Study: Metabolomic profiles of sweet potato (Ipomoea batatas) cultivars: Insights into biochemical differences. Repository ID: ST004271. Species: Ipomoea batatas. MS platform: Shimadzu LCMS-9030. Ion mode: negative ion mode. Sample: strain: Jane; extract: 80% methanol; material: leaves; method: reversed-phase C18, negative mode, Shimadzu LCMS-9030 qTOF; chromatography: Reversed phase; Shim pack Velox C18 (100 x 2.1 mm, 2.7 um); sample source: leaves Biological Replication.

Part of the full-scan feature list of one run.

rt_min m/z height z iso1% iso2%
4.53 885.416 1.1e3 - - -
4.53 449.276 2.2e3 1 32 -
4.53 357.192 1.4e3 - - -
4.54 448.235 2.9e3 1 41 -
4.54 725.341 1.3e3 - - -
4.54 328.221 2.4e3 - - -
4.54 515.251 2.0e3 - - -
4.54 513.269 1.3e3 - - -
4.54 487.388 1.2e3 - - -
4.55 227.129 2.2e3 - - -
4.55 357.098 3.6e3 - - -
4.55 565.260 1.5e3 1 47 -
4.55 701.282 2.2e3 - - -
4.55 395.205 1.4e3 - - -
4.55 781.309 1.2e3 - - -
4.56 316.131 1.6e3 - - -
4.56 296.125 1.3e3 - - -
4.57 920.446 3.2e3 1 37 -
4.57 728.360 1.1e3 - - -
4.57 620.289 1.1e3 - - -
4.57 713.361 1.6e3 - - -
4.57 823.284 1.4e3 - - -
4.58 507.224 2.0e3 1 34 -
4.58 415.104 1.2e3 - - -
4.58 543.319 1.8e3 - - -
4.58 603.126 1.3e3 - - -
4.59 225.071 4.4e3 1 14 -
4.59 727.356 2.7e3 - - -
4.59 617.262 1.3e3 - - -
4.59 587.309 2.6e3 - - -
4.59 415.198 2.2e3 - - -
4.60 561.198 2.4e3 - - -
4.60 839.185 2.2e3 - - -
4.60 662.255 2.1e3 - - -
4.60 683.286 1.6e3 - - -
4.60 417.212 1.5e3 - - -
4.61 857.405 3.4e3 - - -
4.61 559.266 2.1e3 - - -
4.61 603.172 1.7e3 - - -
4.61 517.209 1.2e3 - - -
4.61 840.189 1.1e3 - - -
4.62 416.208 4.3e3 - - -
4.62 707.330 1.3e3 - - -
4.62 650.282 1.6e3 - - -
4.62 858.408 1.6e3 - - -
4.62 729.372 3.3e3 - - -
4.62 515.285 2.8e3 - - -
4.62 598.282 2.3e3 - - -
4.62 741.393 1.3e3 - - -
4.62 547.313 1.2e3 - - -
4.63 487.377 1.3e3 - - -
4.63 533.204 1.2e3 - - -
4.63 581.268 1.2e3 - - -
4.63 643.278 1.6e3 - - -
4.63 697.252 2.1e3 - - -
4.63 730.376 1.5e3 1 44 -
4.63 537.284 1.3e3 - - -
4.64 577.193 3.5e3 1 37 -
4.64 319.122 1.6e3 - - -
4.64 677.250 1.3e3 - - -
4.64 697.310 1.1e3 - - -
4.64 281.137 2.2e3 - - -
4.64 745.250 1.2e3 - - -
4.65 581.262 1.6e3 - - -
4.65 635.235 1.4e3 - - -
4.65 620.297 2.0e3 - - -
4.66 603.132 2.3e3 - - -
4.66 753.357 1.3e3 - - -
4.66 605.289 2.6e3 - - -
4.67 329.232 1.1e3 - - -
4.67 387.113 1.1e3 - - -
4.67 683.331 1.3e3 - - -
4.67 693.349 1.1e3 1 62 -
4.67 581.270 1.5e3 - - -
4.68 669.256 3.3e3 - - -
4.68 625.253 2.3e3 1 36 -
4.68 647.412 1.9e3 - - -
4.68 719.257 1.2e3 - - -
4.68 751.335 1.1e3 - - -
4.69 560.259 1.6e3 - - -
4.69 563.346 1.4e3 - - -
4.69 605.319 1.3e3 - - -
4.69 579.282 3.5e3 1 38 -
4.70 602.270 2.6e3 - - -
4.70 559.257 3.7e3 - - -
4.70 713.362 1.5e3 - - -
4.70 538.106 1.4e3 - - -
4.71 515.249 1.7e3 - - -
4.71 537.264 1.6e3 - - -
4.71 522.235 1.3e3 - - -
4.72 588.216 1.5e3 - - -
4.72 397.164 1.2e3 - - -
4.72 647.420 1.3e3 - - -
4.72 329.234 2.1e3 - - -
4.72 520.128 1.5e3 - - -
4.73 661.191 2.1e3 1 42 -
4.73 515.236 1.2e3 - - -
4.73 585.196 4.3e3 1 47 -
4.73 587.211 3.1e3 - - -
4.73 564.367 1.5e3 - - -
